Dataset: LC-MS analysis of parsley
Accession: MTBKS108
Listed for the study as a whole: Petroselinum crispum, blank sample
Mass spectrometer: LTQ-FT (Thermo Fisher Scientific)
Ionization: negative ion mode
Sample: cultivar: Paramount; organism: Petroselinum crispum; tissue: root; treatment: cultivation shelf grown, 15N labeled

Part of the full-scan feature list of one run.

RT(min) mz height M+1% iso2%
11.75 690.9679 1.9e4 - -
11.75 438.0256 1.2e4 - -
11.78 518.1440 1.9e4 - -
11.78 439.0857 1.3e4 - -
11.81 237.0512 3.5e4 - -
11.81 489.1717 3.3e4 - -
11.81 862.3281 2.2e4 - -
11.81 936.3596 1.9e4 - -
11.85 1035.4353 1.9e4 76 -
11.85 1183.5006 1.9e4 - -
11.85 1109.4691 1.8e4 - -
11.85 813.3383 1.8e4 54 -
11.85 1331.5646 1.7e4 - -
11.85 331.1187 1.6e4 - -
11.85 281.0904 1.5e4 - -
11.85 789.6930 1.4e4 - -
11.85 147.0548 1.4e4 - -
11.85 886.8718 1.3e4 167 -
11.85 788.2945 1.3e4 59 -
11.85 497.1005 1.1e4 - -
11.89 333.0747 2.9e4 - -
11.89 193.0616 2.0e4 - -
11.89 269.0876 1.6e4 - -
11.89 960.9062 1.5e4 152 -
11.89 479.1818 1.4e4 - -
11.92 398.2185 6.1e4 - -
11.92 349.1295 4.8e4 - -
11.92 297.1579 3.9e4 - -
11.92 341.1476 2.7e4 - -
11.92 385.1869 2.1e4 - -
11.92 193.0608 2.0e4 - -
11.92 497.1925 1.9e4 - -
11.96 607.2478 1.8e4 - -
12.00 295.1058 6.6e4 - -
12.00 387.1402 6.2e4 18 -
12.00 147.0424 2.1e4 - -
12.00 329.0727 2.0e4 - -
12.00 614.2149 1.7e4 - -
12.00 1179.4092 1.1e4 - -
12.03 349.1168 3.5e4 - -
12.03 195.0502 3.3e4 - -
12.03 333.0614 2.0e4 - -
12.03 607.2346 1.9e4 - -
12.03 337.0536 1.3e4 - -
12.06 417.1378 5.6e4 - -
12.06 387.1271 5.4e4 23 -
12.06 245.0198 3.9e4 - -
12.06 269.0512 3.0e4 - -
12.06 295.0930 2.7e4 - -
12.06 690.9436 2.3e4 - -
12.06 447.0934 2.0e4 - -
12.06 367.0643 1.9e4 - -
12.06 497.1656 1.8e4 - -
12.06 503.1379 1.5e4 - -
12.09 227.0769 4.9e4 - -
12.09 225.0611 3.9e4 - -
12.09 453.0650 3.1e4 - -
12.09 357.1166 2.7e4 - -
12.09 333.0486 2.6e4 - -
12.09 405.1424 1.6e4 - -
12.12 567.0414 3.6e4 - -
12.12 329.1298 2.7e4 - -
12.12 279.0384 2.3e4 - -
12.12 615.1175 1.8e4 - -
12.12 1129.3230 1.2e4 - -
12.15 355.0879 6.4e4 - -
12.15 245.0432 4.1e4 - -
12.15 217.0477 3.7e4 - -
12.15 609.0653 3.1e4 - -
12.15 147.0431 1.9e4 - -
12.15 391.1090 1.6e4 - -
12.15 465.0545 1.5e4 - -
12.15 333.0617 1.4e4 - -
12.15 537.1482 1.4e4 - -
12.17 489.1720 5.7e4 - -
12.17 328.1248 5.2e4 30 -
12.17 439.0857 5.1e4 - -
12.17 315.1060 2.5e4 - -
12.20 399.1271 4.6e4 - -
12.20 483.1247 3.6e4 - -
12.20 387.1142 3.4e4 - -
12.20 614.1625 1.9e4 - -
12.20 219.0456 1.8e4 - -
12.20 348.1221 1.6e4 - -
12.20 301.1268 1.2e4 - -
12.20 552.7453 1.2e4 - -
12.23 311.1112 5.3e4 - -
12.23 328.1378 4.7e4 20 -
12.23 329.1302 3.3e4 - -
12.23 329.1169 2.2e4 - -
12.23 486.1077 2.0e4 - -
12.23 681.1526 1.8e4 - -
12.23 401.1243 1.7e4 - -
12.27 347.1149 3.6e4 - -
12.27 272.0704 2.7e4 - -
12.27 563.1955 2.3e4 - -
12.27 407.1403 1.9e4 - -
12.27 594.2126 1.6e4 - -
12.27 556.1354 1.5e4 - -
12.27 442.1046 1.4e4 - -
